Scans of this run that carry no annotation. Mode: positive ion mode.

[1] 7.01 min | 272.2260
large: m/z 160.0791	184.0805	270.1903
small: m/z 159.0738	161.0549	172.0768	173.0866	174.0894	175.0718	177.0369	179.0697	185.0916	186.0916	188.0719	270.3265

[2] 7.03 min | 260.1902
large: m/z 175.0665
small: m/z 115.0593	116.0459	120.0556	122.0613	135.0661	144.0405	146.0632	147.0703	148.0847	158.0673	159.0701	160.0771	162.0590	163.0749	172.0846	174.0668	176.0745	186.0648	188.0723	192.0656	199.0987	200.0712	222.0192	258.1544

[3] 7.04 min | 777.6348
large: m/z 219.1885	221.1463	240.9160	255.1393	260.1629	314.1991	354.2925	399.2343	439.3051	742.3328	775.6252
small: m/z 415.2353

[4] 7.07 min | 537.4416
large: m/z 90.9826	111.1212	129.9958	198.0836	200.1312	205.0424	260.1628	274.1748	276.1521	278.0301	279.1579	286.1799	300.2343	322.2150	369.2266	370.2207	506.4041	520.4861	534.5549	535.3500

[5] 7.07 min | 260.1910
large: m/z 175.0645
small: m/z 104.0547	130.0644	142.0735	146.0656	147.0726	149.0791	159.0704	172.0762	176.0767	186.0583	187.0633	188.0738	189.0938	190.0831	198.1105	200.1072	203.0938	213.0973	216.1040	227.8697	258.1618

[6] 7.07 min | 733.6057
large: m/z 242.9285	393.2958	397.3260	399.3105	433.3797	544.5637	607.1315	613.9512	684.3096	729.3817	730.2944

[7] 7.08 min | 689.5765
large: m/z 130.9714	174.9561	233.9816	273.2047	311.9432	353.2732	582.4774	625.0566	685.4242	686.4167	687.4830	688.0720

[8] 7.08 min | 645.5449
large: m/z 117.0643	226.9661	260.1628	265.9729	306.2169	439.1712	471.0958	482.2148	603.4149	605.4521	615.5632	642.9355

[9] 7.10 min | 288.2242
large: m/z 159.0722	175.0686	186.0596	188.0763	286.1851
small: m/z 105.0722	116.0535	146.0654	147.0726	158.0683	161.0518	162.0519	168.0790	171.0688	174.0952	175.0024	176.0722	183.0757	184.0862	187.0645	198.0969	199.0707	200.0843	202.0914	214.0993	226.1234	260.0514	278.2233

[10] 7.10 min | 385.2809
large: m/z 161.0005	273.1266
small: m/z 102.0161	161.9951	274.1295	275.1194	383.3206

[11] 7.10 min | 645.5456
large: m/z 140.0682	256.1396	284.2737	309.2044	347.2631	369.2059	509.3091	583.5587	643.4409	643.9584

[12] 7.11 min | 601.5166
large: m/z 159.9732	172.0857	175.0669	202.0518	244.1736	260.1797	261.1836	262.1629	287.1345	288.1978	312.2043	314.1106	326.1767	342.2567	372.1635	403.1820	494.0758	565.3876	581.4357	598.9023

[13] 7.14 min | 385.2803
large: m/z 102.0169	161.0005	273.1272	274.1256
small: m/z 118.9783	162.9950	275.1208

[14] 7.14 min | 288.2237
large: m/z 159.0730	175.0661	186.0593	188.0736	286.1869
small: m/z 146.0640	147.0694	162.0605	174.0617	176.0743	184.0842	187.0624	189.0772	198.1035	200.0776	201.0875	202.0876	273.1442

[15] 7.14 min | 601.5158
large: m/z 168.0134	171.1427	233.1267	260.1718	261.1804	288.1717	291.1401	298.2607	348.2271	376.3451	381.2952	385.2635	537.3788	565.4262	598.8961	599.3724

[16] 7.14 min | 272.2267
large: m/z 159.0732	172.0829	184.0801	270.1896
small: m/z 147.0717	158.0652	160.0745	167.0729	171.9692	175.0636	176.0725	182.0601	185.0865	186.0723	187.1087	188.0752	198.0919	202.0888

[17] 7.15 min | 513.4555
large: m/z 246.1605	258.1644	260.1654	274.1881	284.1779	346.2672	454.8893	471.1095	472.1387

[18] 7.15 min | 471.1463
large: m/z 172.1174	469.3897
small: m/z 90.9835	102.0950	116.0655	173.1247	210.1877	244.0947	286.0473	287.0542	368.3625	468.4617	469.5660

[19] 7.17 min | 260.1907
large: m/z 147.0718	175.0664
small: m/z 104.0556	131.0820	146.0630	158.0642	159.0715	162.0583	174.0578	176.0724	186.0692	188.0747	201.0839	258.1541

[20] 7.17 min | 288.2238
large: m/z 175.0691	186.0601	188.0719	286.1861
small: m/z 94.0672	129.0611	130.0696	146.0639	147.0663	156.0794	159.0686	176.0729	183.0675	187.0579	189.0795	198.1032	200.0777	201.0801	240.1370	244.1442	268.1836	270.2021

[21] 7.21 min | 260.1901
large: m/z 175.0672	188.0779
small: m/z 126.0873	133.0519	144.0487	146.0630	147.0749	159.0760	160.0697	174.0603	176.0748	182.0849	186.0533	187.0642	189.0747	201.0741	216.2549	258.1556

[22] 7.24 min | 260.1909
large: m/z 175.0668
small: m/z 130.0693	146.0650	147.0712	148.0701	158.0522	159.0763	162.0600	174.0563	176.0565	176.1481	177.0714	186.0621	188.0779	189.0892	232.8827	258.1578

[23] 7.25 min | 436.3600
large: m/z 217.1092	337.2282	380.2615	381.2690	420.2732	434.1924

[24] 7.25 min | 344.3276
large: m/z 328.2562	329.2783	342.2409
small: m/z 186.0633	188.0772	272.1750

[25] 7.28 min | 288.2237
large: m/z 175.0680	186.0605	188.0752	286.1869
small: m/z 121.8724	130.0697	133.0967	134.0618	146.0704	147.0753	158.0607	159.0744	162.0658	171.0676	172.0872	173.0859	174.0568	176.0725	177.0678	183.0677	187.0636	189.0821	192.0762	200.0870	201.0842	202.0887	220.1352	228.1414	236.1241	244.0947

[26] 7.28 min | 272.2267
large: m/z 146.0685	159.0724	172.0805	184.0813	185.0827	270.1889
small: m/z 160.0756	161.0802	168.0795	172.1698	175.0590	182.0945	186.0813	198.0945	201.1384	215.1327	216.1061	226.1433

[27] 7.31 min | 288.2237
large: m/z 175.0673	186.0601	286.1880
small: m/z 115.0604	116.0374	118.0745	128.0567	130.0697	133.0820	136.9704	146.0607	147.0688	157.0926	159.0745	162.0524	163.0194	174.0568	176.0705	177.0719	184.0804	187.0698	188.0692	200.0720	201.0842	202.0901	203.0958	214.0829	217.1099	226.1241	234.0619	268.1526

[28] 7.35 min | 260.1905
large: m/z 175.0664
small: m/z 144.0882	146.0645	147.0722	148.0788	159.0751	162.0611	172.0729	176.0708	177.0726	186.0646	188.0837	200.1033	201.9717	242.1626	258.1498

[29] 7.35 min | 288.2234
large: m/z 175.0672	186.0567	286.1846
small: m/z 103.0572	133.0604	146.0661	147.0767	158.0613	160.0792	172.0869	174.0522	176.0813	187.0693	188.0746	189.0851	198.0952	200.1042	202.0931	214.1321	228.1519	240.1481	277.0675	285.8108

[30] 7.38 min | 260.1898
large: m/z 175.0681	258.1544
small: m/z 104.0558	119.0741	130.0699	146.0609	147.0738	148.1095	158.0609	159.0723	162.0607	176.0634	186.0869	188.0759	189.0846	190.7977	200.1184	201.1025

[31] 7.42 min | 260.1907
large: m/z 147.0712	175.0678
small: m/z 131.0744	146.0603	159.0699	172.0857	174.0563	176.0635	188.0859	189.0838	258.1793

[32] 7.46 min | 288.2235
large: m/z 175.0652	176.0784	186.0595	188.0705	202.0788	286.1875
small: m/z 117.0650	130.0619	147.0788	159.0757	174.0606	187.0731	190.0841	191.0873	198.0891	235.1251	263.2578	270.2013

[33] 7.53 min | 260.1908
large: m/z 147.0740	175.0694
small: m/z 159.0687	162.0582	176.0706	186.1106	187.0613	188.0788	198.0955	200.0741	202.0807	242.1380	258.1521

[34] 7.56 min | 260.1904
large: m/z 146.0601	175.0694
small: m/z 147.0749	150.0621	157.0280	159.0744	162.0598	174.0644	176.0741	177.0881	186.0943	188.0726	202.0788

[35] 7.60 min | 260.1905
large: m/z 126.1094	159.0743	175.0678	186.0650
small: m/z 119.0780	146.0607	158.0607	160.0786	202.0797

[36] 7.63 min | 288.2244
large: m/z 175.0680	186.0618	188.0779	286.1838
small: m/z 147.0693	158.0693	159.0646	174.0614	184.0874	187.0657	189.0763	201.0848	202.0927	211.1042	212.1059	215.0960	216.1068	271.1891	286.0928

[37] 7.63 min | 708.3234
large: m/z 667.2406	668.2495	669.2454
small: m/z 135.0085	223.0585	299.0329	301.0100	302.0080	315.0656	316.0588	317.0454	318.0501	333.0740	399.1004	407.2650	415.1220	433.1257	447.0397	477.1634	566.0951	595.1438	651.2016	652.2008	653.2220	667.7404	668.7592	670.2518	685.2621

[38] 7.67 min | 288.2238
large: m/z 175.0639	186.0587	286.1862
small: m/z 129.0685	146.0608	147.0639	162.0605	174.0485	176.0693	187.0634	188.0809	189.0932	199.1006	200.0759	206.0863	217.0724

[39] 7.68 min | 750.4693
large: m/z 709.3804	710.3859	711.3790
small: m/z 165.1669	261.1534	331.1468	387.2032	388.2094	447.1597	455.0117	575.3517	615.4904	616.5029	631.4377	669.2427	670.2001	693.3466	694.3445	695.3450	712.3836	713.3971

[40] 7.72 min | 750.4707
large: m/z 709.3831	710.3864	711.3807
small: m/z 220.1254	252.9772	269.1029	287.2157	345.1354	441.3148	445.9466	615.5367	655.3156	656.3113	693.3477	694.3564	695.3376	696.3475	710.9144	712.3769

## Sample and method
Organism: Pseudomonas aeruginosa
Instrument: microTOF LC
Sample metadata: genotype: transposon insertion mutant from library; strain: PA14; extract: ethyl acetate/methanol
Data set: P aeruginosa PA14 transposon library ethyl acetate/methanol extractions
